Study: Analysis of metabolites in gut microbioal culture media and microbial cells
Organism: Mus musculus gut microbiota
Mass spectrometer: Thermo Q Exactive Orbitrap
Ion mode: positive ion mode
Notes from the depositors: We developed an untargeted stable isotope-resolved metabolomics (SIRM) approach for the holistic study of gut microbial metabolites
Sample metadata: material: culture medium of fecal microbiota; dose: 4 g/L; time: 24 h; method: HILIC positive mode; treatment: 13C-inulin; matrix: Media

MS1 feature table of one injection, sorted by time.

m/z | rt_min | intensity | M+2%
365.203 | 6.82 | 8.4e5 | -
281.125 | 6.82 | 8.1e5 | -
225.123 | 6.82 | 8.0e5 | -
279.108 | 6.82 | 7.6e5 | -
165.004 | 6.84 | 3.7e6 | -
118.120 | 6.84 | 3.0e6 | -
363.196 | 6.84 | 2.3e6 | -
74.024 | 6.84 | 1.9e6 | -
89.098 | 6.84 | 1.7e6 | -
72.078 | 6.84 | 1.1e6 | -
237.086 | 6.87 | 4.5e6 | -
268.113 | 6.87 | 4.5e6 | -
70.066 | 6.87 | 4.4e6 | -
207.097 | 6.87 | 3.7e6 | -
84.081 | 6.87 | 3.5e6 | -
184.108 | 6.87 | 3.0e6 | -
72.079 | 6.87 | 2.7e6 | -
234.079 | 6.87 | 2.4e6 | -
72.098 | 6.87 | 1.6e6 | -
153.060 | 6.87 | 1.6e6 | -
248.124 | 6.87 | 1.4e6 | -
289.085 | 6.87 | 1.4e6 | -
205.118 | 6.87 | 1.3e6 | -
155.067 | 6.87 | 1.1e6 | -
154.063 | 6.87 | 1.1e6 | -
119.072 | 6.87 | 1.0e6 | -
397.184 | 6.89 | 3.7e6 | -
152.057 | 6.89 | 2.5e6 | -
226.082 | 6.89 | 2.4e6 | -
270.165 | 6.89 | 1.7e6 | -
134.099 | 6.89 | 1.5e6 | -
372.187 | 6.89 | 1.4e6 | -
465.146 | 6.89 | 1.4e6 | -
209.055 | 6.89 | 1.4e6 | -
293.126 | 6.89 | 1.4e6 | -
433.174 | 6.89 | 8.7e5 | -
73.078 | 6.91 | 2.3e6 | -
272.089 | 6.91 | 1.8e6 | -
301.150 | 6.91 | 1.7e6 | -
274.092 | 6.91 | 1.4e6 | -
